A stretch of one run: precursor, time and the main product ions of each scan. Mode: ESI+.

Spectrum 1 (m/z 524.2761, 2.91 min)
<peaks>
509.2427[38]
508.2357[169]
480.2584[37]
455.2621[33]
427.2043[29]
426.2079[207]
425.7050[597]
425.2057[999]
395.1463[53]
377.6779[33]
377.1791[199]
376.6789[375]
267.0893[43]
245.1131[119]
244.1170[30]
229.1474[33]
217.1226[122]
200.1362[29]
199.1312[208]
195.1003[52]
172.1413[75]
171.1356[667]
167.1068[68]
126.0382[56]
120.0653[56]
98.0424[58]
86.0765[29]
84.0254[33]
</peaks>

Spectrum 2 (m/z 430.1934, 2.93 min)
<peaks>
430.1934[572]
407.1925[46]
381.1615[463]
380.6572[999]
378.2262[48]
371.6585[79]
365.6759[84]
330.1332[63]
316.1375[332]
310.1532[302]
296.1579[61]
288.1161[109]
273.1261[47]
270.1212[88]
266.1119[46]
262.1368[53]
261.1156[136]
254.1402[54]
245.1166[57]
242.1861[50]
217.1260[67]
199.1735[51]
185.1121[56]
110.0546[79]
102.0346[73]
98.0416[86]
86.0790[192]
84.0260[194]
</peaks>

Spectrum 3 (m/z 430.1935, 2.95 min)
<peaks>
430.1929[462]
428.2184[56]
423.1860[146]
407.6832[75]
407.1919[133]
382.1509[59]
381.6584[112]
381.1622[571]
380.6587[999]
372.1506[65]
371.6533[64]
366.6699[54]
365.6766[129]
332.1356[58]
330.1371[102]
316.1332[131]
310.1512[267]
302.1321[52]
270.1196[59]
261.1186[55]
213.1540[56]
203.0908[66]
188.0609[73]
120.0667[67]
116.0543[63]
102.0357[75]
86.0778[71]
84.0259[101]
</peaks>

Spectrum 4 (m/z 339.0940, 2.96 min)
<peaks>
311.1088[120]
302.1007[79]
282.0801[144]
267.9781[101]
263.0879[97]
253.1152[99]
253.0973[79]
250.0673[90]
247.0199[120]
227.1052[108]
220.0409[101]
218.1083[108]
209.0758[117]
187.1334[83]
173.1199[77]
172.0997[79]
159.0049[83]
153.8763[77]
146.0119[999]
140.0525[86]
136.0633[131]
121.0655[110]
120.0616[158]
100.0043[302]
92.0411[106]
86.9709[210]
86.0763[140]
86.0415[81]
</peaks>

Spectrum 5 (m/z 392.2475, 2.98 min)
<peaks>
378.1556[60]
351.1606[60]
348.1227[60]
347.2209[55]
279.1549[130]
233.1530[246]
229.1433[97]
217.1233[265]
199.1590[102]
197.0523[59]
196.0832[61]
190.1143[75]
185.1350[58]
183.9445[70]
159.0973[58]
155.0677[123]
155.0261[64]
143.9955[63]
136.0607[198]
132.0856[70]
129.0858[55]
120.0643[999]
116.0568[59]
115.0403[75]
110.0540[74]
102.0373[86]
100.0797[77]
86.0775[391]
</peaks>

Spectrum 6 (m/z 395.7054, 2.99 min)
<peaks>
393.2053[148]
392.1904[174]
347.1512[153]
318.1461[169]
302.1435[138]
290.1373[143]
283.1166[179]
270.8751[135]
261.1152[424]
252.0517[125]
245.1157[731]
239.1167[143]
233.1176[261]
230.1466[128]
229.1461[360]
225.1057[120]
217.1209[337]
157.0691[161]
155.0692[271]
140.0375[174]
137.0607[192]
136.0619[999]
135.8278[125]
121.0681[253]
120.0641[657]
120.0314[143]
91.0341[133]
86.0780[199]
</peaks>

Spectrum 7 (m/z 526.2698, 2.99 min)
<peaks>
509.2364[76]
474.7408[100]
438.1996[68]
425.7163[89]
425.2052[169]
407.1791[69]
399.1986[136]
389.1638[134]
377.1763[75]
376.6772[148]
343.1581[135]
342.1524[68]
341.1402[200]
315.1597[82]
302.1419[120]
274.1468[77]
245.1168[157]
235.1013[70]
229.1452[999]
218.1224[123]
217.1223[143]
183.1413[69]
171.1360[195]
155.0659[233]
150.0805[141]
127.0711[67]
126.0390[74]
120.0643[205]
</peaks>

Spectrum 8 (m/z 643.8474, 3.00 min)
<peaks>
584.3189[132]
583.3242[514]
555.3245[148]
472.2908[85]
456.2687[176]
455.2624[336]
427.2697[113]
345.1750[86]
344.1757[999]
343.1811[154]
342.1765[274]
325.1713[95]
307.1545[94]
279.1612[108]
247.1195[83]
229.1449[106]
229.1059[196]
227.0929[485]
216.1125[88]
213.1120[331]
201.1121[126]
199.0945[93]
171.0955[82]
129.0862[138]
120.0641[166]
116.0545[124]
115.0705[117]
86.0783[270]
</peaks>

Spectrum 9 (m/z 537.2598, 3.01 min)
<peaks>
537.2606[365]
495.7513[497]
495.2397[525]
443.1928[365]
431.2108[394]
421.2505[440]
361.1694[451]
325.1549[451]
324.2305[360]
315.2155[400]
313.1501[611]
263.1295[485]
235.1349[502]
229.1437[491]
215.1258[999]
212.0930[445]
208.0718[411]
183.1386[599]
180.0887[428]
159.0788[417]
156.0627[885]
150.0779[993]
143.1018[617]
137.0631[405]
129.0893[811]
120.0634[571]
86.0793[834]
84.0247[611]
</peaks>

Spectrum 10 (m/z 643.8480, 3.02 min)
<peaks>
584.3290[304]
583.3235[726]
555.3293[135]
456.2674[93]
455.2626[348]
427.2676[116]
345.1775[220]
344.1750[999]
343.1845[132]
342.1740[457]
326.1669[128]
307.1572[187]
297.1733[139]
279.1630[115]
261.1468[86]
247.1185[146]
229.1075[217]
228.0967[79]
227.0921[602]
213.1128[129]
211.1310[74]
199.0963[373]
198.1088[89]
173.1205[127]
120.0641[151]
116.0535[101]
101.0530[102]
86.0775[224]
</peaks>

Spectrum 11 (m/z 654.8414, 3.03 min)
<peaks>
627.8120[527]
620.8133[267]
610.3423[260]
599.4925[302]
551.7655[284]
541.2538[270]
475.2489[534]
474.7400[569]
440.2543[496]
307.1588[368]
298.1769[260]
297.1734[645]
279.1564[728]
277.1486[999]
263.1320[614]
249.1475[434]
244.1211[461]
227.1059[250]
226.1135[440]
217.1244[270]
216.1136[364]
213.1505[461]
198.1011[278]
171.0809[253]
147.0620[291]
129.0873[337]
120.0646[506]
86.0763[996]
</peaks>

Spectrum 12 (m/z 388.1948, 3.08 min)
<peaks>
384.6654[356]
382.1245[164]
381.1390[162]
369.6718[213]
369.1649[984]
368.6680[364]
362.1535[164]
361.1684[175]
360.1543[294]
359.6622[356]
347.1685[162]
346.6708[364]
346.1669[249]
342.1724[360]
320.1367[264]
318.1051[168]
311.1326[228]
297.1349[326]
274.1288[190]
195.0993[213]
171.1359[999]
126.0374[198]
120.0643[243]
110.0544[170]
</peaks>

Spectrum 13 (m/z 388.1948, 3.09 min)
<peaks>
384.6598[564]
376.1573[177]
370.1326[184]
369.1729[203]
368.6634[999]
362.6646[200]
362.1563[174]
361.6598[329]
360.1610[140]
359.6616[218]
355.1789[135]
351.1269[148]
347.1839[210]
346.6686[268]
346.1654[196]
345.6671[269]
322.1544[194]
320.1408[469]
311.1364[167]
297.1390[254]
197.1157[208]
171.1361[985]
166.0743[140]
120.0656[379]
86.0764[208]
84.0268[140]
</peaks>

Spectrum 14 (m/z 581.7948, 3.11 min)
<peaks>
581.7979[933]
573.2823[179]
535.2736[201]
532.7578[688]
532.2618[999]
523.7220[184]
514.7308[164]
509.7488[198]
483.2262[211]
482.7293[573]
474.2188[179]
467.7346[279]
434.6924[159]
434.1950[220]
433.1948[409]
419.7122[179]
409.4481[162]
396.7074[201]
263.1308[152]
207.0889[196]
201.1098[242]
199.1324[193]
171.1384[602]
139.0284[157]
136.0633[203]
127.0720[211]
120.0671[154]
84.0256[269]
</peaks>

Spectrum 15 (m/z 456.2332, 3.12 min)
<peaks>
440.1812[33]
439.1949[90]
437.1676[27]
406.2057[46]
405.2045[104]
383.2217[46]
337.2161[38]
336.8293[24]
325.1649[80]
318.1734[23]
292.1244[75]
286.1557[25]
268.1384[27]
263.1294[47]
247.1232[44]
245.1211[42]
245.0657[24]
236.1417[73]
235.1344[343]
229.1452[51]
205.0530[25]
199.1013[27]
195.0674[26]
183.1371[23]
137.0658[195]
136.0610[999]
120.0632[32]
86.0781[26]
</peaks>

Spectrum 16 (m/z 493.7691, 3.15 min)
<peaks>
486.1947[136]
471.1781[143]
453.2010[175]
422.3811[148]
400.1972[216]
399.1981[211]
380.1115[133]
373.2050[162]
371.1976[175]
365.2174[308]
358.1319[204]
337.2151[245]
268.1562[274]
264.1282[192]
263.1338[303]
252.1267[170]
245.1246[289]
235.1302[424]
229.1397[223]
217.1289[225]
211.1345[172]
184.1456[206]
155.0660[332]
137.0612[175]
136.0604[621]
130.0340[153]
117.0558[160]
116.0554[999]
</peaks>

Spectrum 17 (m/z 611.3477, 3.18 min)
<peaks>
584.3256[70]
583.3220[165]
555.3288[58]
492.3138[67]
473.2846[50]
455.2662[78]
427.2636[40]
396.2668[61]
395.2607[59]
373.1708[44]
355.1576[104]
342.1767[200]
297.1895[40]
296.1895[117]
295.1803[56]
247.1576[46]
246.1083[190]
245.1041[999]
230.1022[76]
229.1457[42]
198.1190[48]
197.1151[211]
195.1014[49]
169.1223[82]
120.0639[125]
110.0539[82]
101.0526[38]
86.0777[132]
</peaks>

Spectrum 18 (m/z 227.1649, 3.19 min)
<peaks>
227.1614[59]
202.9614[34]
199.1388[36]
186.0902[49]
184.9475[38]
182.1400[153]
181.0943[31]
167.9856[48]
155.1467[69]
154.1470[491]
149.9621[34]
142.0697[67]
140.0939[37]
134.0838[30]
126.0734[54]
115.0782[26]
114.0738[295]
114.0248[70]
110.0547[33]
98.0799[189]
96.0246[46]
90.9299[35]
88.9336[48]
87.0783[43]
86.0774[999]
85.0226[52]
84.9414[22]
81.0494[83]
</peaks>

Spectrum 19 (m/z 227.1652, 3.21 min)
<peaks>
227.1649[159]
217.9425[45]
185.1078[34]
182.1440[133]
181.0851[50]
181.0565[46]
174.9733[52]
170.0565[37]
168.9479[37]
165.9391[51]
164.9798[47]
154.1434[409]
149.0836[34]
130.0506[45]
129.0482[41]
128.9216[34]
115.0749[39]
114.0737[389]
114.0357[56]
113.0156[36]
112.0953[34]
110.0555[34]
109.0485[35]
102.9530[41]
98.0762[122]
93.0520[51]
86.0782[999]
84.9412[41]
</peaks>

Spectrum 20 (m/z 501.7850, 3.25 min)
<peaks>
408.1736[67]
390.1728[99]
383.2276[244]
376.2199[91]
372.1135[61]
337.2137[67]
318.1382[103]
310.2021[64]
302.1455[171]
286.1655[100]
263.1282[65]
261.1076[64]
252.1405[62]
246.1281[72]
245.1207[174]
233.1209[58]
230.1551[92]
229.1452[999]
217.1228[308]
213.1530[227]
185.1544[315]
183.1354[118]
155.0657[348]
136.0608[366]
134.0430[61]
127.0690[134]
120.0647[68]
86.0779[206]
</peaks>

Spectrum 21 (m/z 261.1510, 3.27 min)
<peaks>
261.1479[60]
251.0949[26]
247.0104[28]
216.1236[118]
215.9485[24]
204.9303[28]
189.1342[43]
188.9096[31]
188.1308[171]
170.0905[69]
148.0591[73]
147.0851[25]
146.0802[44]
132.9159[28]
129.0527[49]
121.0680[158]
120.0647[999]
118.0499[25]
114.0774[24]
114.0253[69]
113.0184[65]
112.0799[26]
112.0551[32]
105.0534[27]
103.0360[64]
92.0313[26]
91.0360[43]
86.0770[106]
</peaks>

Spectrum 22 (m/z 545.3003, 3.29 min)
<peaks>
531.2909[116]
530.2855[157]
520.7202[108]
494.0222[106]
478.1936[137]
453.2085[137]
445.2282[135]
387.2114[112]
383.2247[531]
343.1331[137]
342.1870[108]
318.1419[114]
300.1840[273]
286.1708[325]
267.1047[143]
261.1122[145]
235.1332[118]
230.1452[112]
229.1460[999]
217.1244[538]
215.1302[135]
201.1127[525]
173.1161[449]
155.0675[112]
136.0578[122]
127.0751[120]
98.0404[180]
86.0767[132]
</peaks>

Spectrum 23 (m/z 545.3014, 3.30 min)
<peaks>
492.7385[148]
480.1980[131]
427.2297[131]
411.1924[152]
384.2246[324]
383.2241[515]
337.2212[234]
332.1622[144]
318.1737[201]
302.1461[169]
300.1861[249]
286.1711[300]
263.1245[189]
255.1625[156]
253.1291[163]
245.1136[146]
245.0957[156]
233.1129[150]
229.1459[883]
211.1347[161]
201.1115[392]
183.1482[139]
173.1159[999]
159.0800[178]
155.0641[260]
116.0512[154]
87.0380[210]
84.0257[287]
</peaks>

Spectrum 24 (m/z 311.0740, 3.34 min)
<peaks>
311.0737[111]
296.1044[59]
295.1000[128]
264.1723[35]
245.0956[167]
232.0855[42]
230.0736[59]
218.0111[154]
200.0773[35]
192.0685[44]
175.8889[36]
174.0457[37]
173.0464[97]
171.0541[34]
157.0681[48]
157.0025[59]
156.0628[999]
155.9980[606]
155.0551[116]
154.0442[99]
141.0414[40]
127.0350[105]
111.0192[36]
109.0293[50]
108.0272[333]
93.0387[33]
92.0316[261]
86.0783[48]
</peaks>

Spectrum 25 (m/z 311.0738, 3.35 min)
<peaks>
311.0732[192]
245.0937[144]
230.0699[59]
218.0121[96]
173.0446[82]
157.9942[21]
157.0671[67]
156.9975[21]
156.0626[999]
155.9969[395]
155.0546[61]
154.0464[92]
141.0381[35]
127.0349[48]
109.0319[32]
108.0273[455]
93.0375[28]
92.0311[282]
</peaks>

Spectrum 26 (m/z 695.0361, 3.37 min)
<peaks>
676.6510[126]
659.1073[204]
628.6655[205]
621.3532[134]
610.1060[128]
584.3199[196]
583.3223[617]
581.3382[143]
537.2982[128]
525.6304[117]
456.2650[128]
409.1897[121]
360.1870[550]
355.0422[126]
342.1871[162]
308.1924[236]
256.1334[124]
245.1029[999]
243.1242[145]
229.0999[121]
212.2528[121]
200.1258[547]
199.0971[124]
173.1155[170]
129.0894[134]
120.0649[117]
86.0797[145]
84.0248[192]
</peaks>

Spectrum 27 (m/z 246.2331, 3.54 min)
<peaks>
246.2323[999]
230.2800[25]
229.2242[27]
228.2234[343]
226.2081[35]
217.1296[41]
204.2102[44]
198.0000[26]
197.0079[61]
184.1914[42]
176.0227[41]
173.0941[39]
172.1610[24]
156.9029[29]
148.0700[34]
146.9610[30]
120.0643[36]
115.9883[32]
106.0696[136]
102.0742[51]
100.0569[45]
89.0656[55]
88.0558[257]
87.0794[40]
86.0822[90]
84.9389[75]
</peaks>

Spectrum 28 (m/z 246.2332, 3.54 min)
<peaks>
246.2335[999]
229.2201[48]
228.2235[330]
217.1144[31]
210.9419[24]
202.2043[28]
198.9323[45]
190.0286[42]
184.1924[23]
176.8787[37]
172.0658[24]
171.0953[24]
165.0714[15]
160.0240[22]
154.0571[33]
153.0572[25]
149.9961[29]
140.8978[18]
128.9337[27]
118.9922[23]
112.0088[26]
107.0721[50]
106.0696[153]
103.0735[14]
102.0726[75]
98.0414[25]
88.0565[286]
86.0780[33]
</peaks>

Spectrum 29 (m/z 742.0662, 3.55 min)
<peaks>
667.6910[83]
667.3539[93]
666.6846[169]
666.3580[348]
666.0189[447]
646.3454[90]
633.9965[102]
633.6724[190]
555.2629[84]
503.9509[84]
451.2162[98]
449.8666[99]
449.2017[95]
388.2395[84]
372.1782[146]
344.1725[199]
329.2173[81]
316.1621[81]
245.1021[99]
228.1244[331]
209.0833[113]
200.1294[999]
183.1010[211]
174.1179[96]
169.1218[87]
136.0632[187]
120.0624[86]
86.0772[208]
</peaks>

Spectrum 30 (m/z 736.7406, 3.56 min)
<peaks>
732.0329[172]
698.8950[150]
698.3876[203]
666.3600[269]
666.0349[372]
647.4303[158]
638.3477[205]
570.2917[150]
537.3086[175]
475.2465[203]
474.7424[999]
467.2285[189]
418.2452[150]
387.4429[147]
367.1929[180]
364.2257[150]
358.2079[147]
344.1763[522]
296.1894[191]
209.0924[153]
201.1263[175]
200.1271[677]
197.1149[166]
195.1017[255]
183.1081[203]
129.0890[208]
120.0646[266]
110.0526[236]
</peaks>

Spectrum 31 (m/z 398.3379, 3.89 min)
<peaks>
398.3369[999]
396.3145[125]
376.1449[84]
330.9353[113]
309.1511[72]
301.1510[75]
293.1137[99]
276.8676[111]
269.0979[171]
265.1310[70]
259.8786[84]
256.8757[97]
251.1106[111]
248.8529[104]
238.1427[97]
236.9500[68]
230.1068[82]
214.9050[97]
214.1229[104]
211.0806[82]
194.9193[104]
181.0331[84]
141.0171[142]
140.9660[68]
136.9026[58]
84.0587[130]
</peaks>

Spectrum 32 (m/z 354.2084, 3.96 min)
<peaks>
340.1490[67]
339.2244[37]
331.0207[44]
286.9659[41]
275.1519[49]
234.1883[268]
233.1805[999]
225.8693[37]
220.9196[44]
218.1514[46]
217.1515[115]
216.0649[32]
212.9600[38]
198.8934[54]
195.0048[55]
186.9004[47]
162.9023[32]
152.0196[27]
140.0511[58]
135.0619[40]
124.0697[40]
105.0527[45]
95.0688[38]
90.9571[37]
</peaks>

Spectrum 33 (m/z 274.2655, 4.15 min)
<peaks>
274.2655[999]
272.2488[17]
268.0832[23]
259.1524[17]
257.2514[27]
256.2523[271]
231.1268[22]
230.2509[30]
224.9367[43]
217.0572[31]
212.9332[40]
210.9555[28]
198.9285[17]
194.9245[21]
188.9529[17]
186.9159[29]
158.9081[62]
152.0558[39]
106.0683[47]
103.0757[36]
102.0740[49]
88.0556[95]
84.9408[21]
</peaks>

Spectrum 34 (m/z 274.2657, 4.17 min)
<peaks>
274.2652[999]
268.3316[9]
257.2579[26]
256.2532[153]
254.9026[6]
238.2442[8]
230.2378[17]
225.8041[7]
219.0440[7]
213.2258[5]
212.2267[34]
202.9748[7]
191.9280[8]
168.9703[8]
158.9119[6]
136.9383[7]
117.9772[6]
107.0697[14]
106.0687[112]
104.0800[6]
102.0734[88]
96.9798[6]
89.0578[14]
88.0569[242]
86.0407[6]
85.0823[46]
85.0638[9]
84.9409[9]
</peaks>

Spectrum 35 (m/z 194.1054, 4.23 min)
<peaks>
194.1034[379]
182.0375[65]
173.0020[92]
146.0308[88]
135.0295[999]
124.0649[86]
111.9237[86]
108.0612[78]
107.0326[758]
103.0354[67]
98.0417[71]
87.9365[73]
84.9419[166]
80.0351[78]
</peaks>

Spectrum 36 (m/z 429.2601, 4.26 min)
<peaks>
429.2554[999]
379.0094[59]
349.8327[74]
346.8447[63]
345.1803[59]
344.9866[106]
343.0469[57]
330.1016[98]
319.0484[65]
288.1345[84]
282.0699[47]
262.8736[186]
235.1303[61]
226.8877[49]
211.0545[84]
200.0611[96]
198.0291[92]
153.0793[61]
119.9924[53]
86.0777[82]
</peaks>

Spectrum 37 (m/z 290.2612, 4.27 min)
<peaks>
290.2592[250]
283.9011[69]
275.1599[63]
272.2514[57]
245.2336[43]
243.2335[83]
242.2370[999]
237.0402[77]
216.9125[69]
195.0214[85]
194.0693[75]
186.9087[75]
178.9212[110]
152.8755[77]
152.0443[87]
141.9409[65]
136.0920[73]
134.0014[94]
122.0668[189]
118.0707[222]
116.9716[98]
114.0219[90]
110.0527[75]
90.9541[83]
88.0572[281]
85.9880[96]
</peaks>

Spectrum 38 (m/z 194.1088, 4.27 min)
<peaks>
179.0362[81]
154.0426[111]
150.0934[129]
140.0108[116]
137.0411[71]
136.9603[50]
136.0376[96]
135.0292[999]
134.0458[83]
133.0613[108]
110.9559[86]
108.0348[103]
107.0662[81]
107.0323[810]
</peaks>

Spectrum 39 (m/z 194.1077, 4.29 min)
<peaks>
177.0361[40]
175.0131[47]
169.9126[68]
152.9374[58]
141.1255[58]
139.0803[70]
136.0320[241]
135.0294[901]
133.9982[51]
130.9862[75]
120.0654[63]
111.0240[89]
110.9361[63]
108.0354[61]
107.0323[999]
98.0397[70]
97.9537[79]
94.0069[45]
93.0519[42]
80.9749[84]
</peaks>

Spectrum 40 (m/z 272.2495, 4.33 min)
<peaks>
272.2460[86]
257.2484[60]
256.2537[358]
255.2492[109]
254.2367[999]
251.1700[45]
237.9211[64]
233.9190[64]
226.8777[52]
212.8127[70]
206.9102[40]
200.1406[82]
184.0818[45]
179.9576[57]
170.0990[57]
158.9142[73]
154.9190[47]
152.1296[60]
146.0693[44]
122.9789[69]
117.9810[44]
106.0691[141]
102.0737[104]
101.0663[54]
100.0577[143]
88.0567[179]
86.0390[237]
84.9414[75]
</peaks>

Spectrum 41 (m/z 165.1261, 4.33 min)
<peaks>
158.1892[79]
156.9905[83]
156.0170[105]
125.1249[55]
125.0573[150]
120.0648[86]
114.0223[124]
105.0136[191]
103.0366[188]
102.9511[95]
92.0089[102]
86.9506[98]
84.9407[999]
84.0616[126]
</peaks>

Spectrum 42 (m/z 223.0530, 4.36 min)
<peaks>
210.0015[128]
209.0748[147]
209.0205[399]
208.9990[857]
208.9258[266]
207.0215[999]
198.1357[202]
194.9793[215]
190.9889[174]
176.9674[321]
164.1046[128]
155.9707[192]
144.0715[165]
114.8982[147]
109.0167[170]
107.0333[179]
104.0387[147]
103.0365[412]
91.0374[202]
</peaks>

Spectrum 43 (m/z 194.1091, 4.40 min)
<peaks>
178.9161[79]
169.0453[89]
154.0560[55]
149.0554[55]
136.0966[57]
136.0295[65]
135.0746[70]
135.0278[999]
134.0070[55]
120.0694[70]
108.0356[146]
107.0317[679]
82.9124[59]
80.9815[77]
</peaks>

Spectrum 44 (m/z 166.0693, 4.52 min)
<peaks>
149.1046[66]
143.9833[89]
124.0696[107]
123.0421[92]
120.0645[471]
103.0364[240]
91.0341[120]
84.9411[999]
77.0206[92]
</peaks>

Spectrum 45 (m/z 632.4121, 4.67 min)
<peaks>
483.2630[64]
466.2502[44]
465.2503[219]
448.2431[49]
447.2404[126]
432.2794[38]
431.2754[145]
419.2586[31]
410.7600[20]
410.2471[29]
374.2694[50]
373.2676[192]
357.2628[67]
356.2611[236]
355.2573[999]
337.2461[37]
319.2307[25]
245.1459[26]
</peaks>

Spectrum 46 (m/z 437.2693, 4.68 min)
<peaks>
434.2879[743]
428.2037[90]
427.1915[463]
425.2050[63]
424.1776[88]
410.1796[146]
409.1772[333]
408.1649[106]
407.1680[187]
406.1707[76]
373.2815[88]
356.2605[387]
355.2562[999]
354.9633[63]
254.1954[72]
196.1289[63]
193.1109[74]
189.0137[74]
185.1254[68]
175.1153[81]
173.0836[67]
169.0834[72]
162.1146[95]
150.0529[85]
147.0684[70]
121.0845[72]
119.0688[97]
95.0284[94]
</peaks>

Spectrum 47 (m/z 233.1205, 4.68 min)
<peaks>
225.0683[205]
224.1148[999]
215.1057[294]
213.0950[150]
210.0972[150]
206.1025[544]
203.0949[211]
192.0761[150]
190.0781[178]
187.0988[178]
186.1263[153]
180.0719[186]
173.0722[158]
170.0655[644]
159.1045[255]
149.0400[172]
145.0897[280]
143.0433[178]
142.0376[233]
130.0287[250]
121.1227[175]
119.0692[147]
107.0690[369]
97.9511[147]
93.0510[328]
91.0361[322]
82.0553[186]
81.0506[142]
</peaks>

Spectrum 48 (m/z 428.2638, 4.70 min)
<peaks>
413.2634[29]
411.2165[47]
373.2677[53]
357.2642[36]
356.2610[283]
355.2577[999]
337.2437[44]
319.2359[25]
261.1787[26]
245.1451[65]
227.1312[31]
213.1524[45]
199.1388[33]
161.1211[23]
</peaks>

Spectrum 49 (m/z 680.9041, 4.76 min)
<peaks>
678.8655[46]
661.3430[42]
652.3788[42]
633.4214[60]
632.9069[38]
632.4066[41]
623.3918[46]
614.3967[39]
605.3959[40]
546.2349[43]
492.2740[39]
465.2445[92]
448.2312[50]
447.2356[91]
441.2937[48]
437.7659[95]
431.2765[60]
428.7616[59]
428.2688[82]
420.2586[50]
410.2516[67]
374.2692[70]
373.2701[467]
357.2648[100]
356.2684[194]
355.2559[999]
160.1090[53]
105.0530[56]
</peaks>

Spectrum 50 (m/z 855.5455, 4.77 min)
<peaks>
837.5209[178]
820.0927[92]
796.4893[92]
793.1455[92]
596.9482[108]
523.9916[171]
519.2645[102]
483.2574[336]
475.2408[99]
471.2178[111]
467.2552[140]
466.2552[232]
465.3378[97]
465.2446[999]
453.2577[753]
449.2439[124]
448.2391[124]
447.2401[521]
435.1330[113]
431.2742[194]
411.2169[108]
398.2011[126]
337.2626[113]
291.1376[153]
280.1990[106]
182.0955[122]
178.0831[108]
129.0841[99]
</peaks>

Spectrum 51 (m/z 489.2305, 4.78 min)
<peaks>
483.2554[104]
472.2789[86]
465.2475[999]
456.7275[89]
454.2633[255]
453.2600[220]
448.2376[91]
447.2397[820]
434.2460[131]
433.2393[205]
432.2776[184]
431.2722[610]
429.2223[255]
412.2332[195]
411.2157[81]
393.2053[181]
384.4251[116]
379.2411[89]
372.0361[108]
364.0640[119]
355.2602[199]
337.2591[94]
290.1060[96]
241.1893[98]
227.1663[114]
123.1020[89]
86.0399[94]
80.9288[484]
</peaks>

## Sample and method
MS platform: maXis
Medium: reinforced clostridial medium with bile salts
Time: 72 h anaerobic incubation
Run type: medium control
Strain: Lachnospiraceae sp. ICM7
Extract: methanol
Method: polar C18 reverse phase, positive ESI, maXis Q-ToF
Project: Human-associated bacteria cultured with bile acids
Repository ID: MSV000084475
